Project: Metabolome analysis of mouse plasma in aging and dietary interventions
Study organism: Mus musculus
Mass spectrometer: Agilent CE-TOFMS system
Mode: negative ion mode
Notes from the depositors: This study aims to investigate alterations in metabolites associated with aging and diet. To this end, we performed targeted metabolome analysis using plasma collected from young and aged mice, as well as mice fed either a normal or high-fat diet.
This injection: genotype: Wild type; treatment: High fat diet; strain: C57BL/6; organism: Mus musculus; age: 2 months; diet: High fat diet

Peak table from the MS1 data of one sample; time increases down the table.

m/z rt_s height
94.992 900 1.8e3
58.767 902 4.3e3
117.998 902 1.9e3
60.392 903 4.5e3
123.993 903 1.8e3
61.181 904 2.5e3
58.687 905 4.0e3
60.609 905 3.7e3
118.173 905 2.0e3
118.103 905 1.9e3
60.686 905 3.4e3
60.347 906 5.0e3
120.626 906 3.1e3
61.089 906 2.9e3
60.147 907 7.5e3
59.959 907 7.4e3
120.173 907 7.3e3
58.802 907 4.3e3
60.536 907 3.7e3
116.037 907 2.4e3
106.021 907 1.8e3
61.581 907 1.7e3
141.018 907 1.4e3
118.660 908 1.7e3
65.998 908 1.4e3
92.229 909 4.2e3
120.574 909 3.6e3
118.729 909 1.7e3
120.778 910 2.8e3
207.085 911 8.1e3
60.166 911 6.6e3
61.449 911 1.8e3
58.874 912 4.3e3
120.242 913 5.4e3
89.024 913 1.8e3
724.066 913 1.7e3
61.874 913 1.4e3
73.030 913 1.4e3
58.455 914 1.5e3
60.826 915 2.8e3
